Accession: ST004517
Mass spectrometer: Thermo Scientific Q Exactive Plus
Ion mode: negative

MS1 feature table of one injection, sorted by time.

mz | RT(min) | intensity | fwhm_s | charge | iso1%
449.2571 | 12.01 | 7.4e4 | 3 | - | -
403.2512 | 12.01 | 7.3e4 | 3 | - | -
461.2935 | 12.02 | 2.2e5 | 3 | 1 | 29
619.2808 | 12.02 | 2.1e5 | 3 | 1 | 41
511.2764 | 12.02 | 4.7e5 | 3 | 1 | 28
425.2027 | 12.02 | 3.9e5 | 3 | 1 | 22
545.3167 | 12.02 | 1.9e5 | 3 | 1 | 38
393.2669 | 12.02 | 1.9e5 | 3 | - | -
378.2881 | 12.04 | 5.3e5 | 2 | 1 | 19
101.9814 | 12.04 | 6.5e5 | 24 | - | -
483.2563 | 12.04 | 4.0e5 | 2 | 1 | 29
239.0610 | 12.04 | 2.9e5 | 3 | - | -
300.2560 | 12.04 | 1.7e5 | 2 | - | -
351.2519 | 12.04 | 1.5e5 | 2 | - | -
324.2328 | 12.04 | 1.5e5 | 2 | - | -
479.3040 | 12.04 | 9.1e4 | 3 | - | -
517.3196 | 12.06 | 5.6e5 | 3 | 1 | 33
407.2823 | 12.06 | 2.8e5 | 3 | 1 | 27
551.3073 | 12.06 | 8.0e4 | 2 | 1 | 41
465.3243 | 12.07 | 2.9e5 | 2 | 1 | 30
243.1614 | 12.07 | 2.6e5 | 3 | 1 | 14
499.3124 | 12.07 | 2.4e5 | 2 | - | -
328.1638 | 12.07 | 1.4e5 | 5 | 2 | 36
155.8750 | 12.07 | 1.1e5 | 44 | - | -
621.3288 | 12.07 | 7.9e4 | 2 | - | -
522.3461 | 12.09 | 8.9e5 | 3 | 1 | 32
500.3258 | 12.09 | 3.3e5 | 2 | 1 | 36
543.3002 | 12.09 | 2.5e5 | 3 | 1 | 32
551.3241 | 12.09 | 2.4e5 | 3 | 1 | 31
473.3066 | 12.09 | 1.5e5 | 2 | - | -
343.1056 | 12.09 | 1.5e5 | 3 | - | -
437.1202 | 12.09 | 7.5e4 | 3 | - | -
84.0081 | 12.09 | 7.2e4 | 3 | - | -
331.2507 | 12.09 | 7.0e4 | 3 | - | -
542.2936 | 12.10 | 1.9e5 | 3 | - | -
185.9506 | 12.10 | 1.8e5 | 25 | - | -
258.9173 | 12.10 | 1.6e5 | 15 | - | -
326.9051 | 12.10 | 9.1e4 | 15 | - | -
315.0654 | 12.10 | 7.6e4 | 3 | - | -
435.2774 | 12.10 | 7.2e4 | 5 | - | -
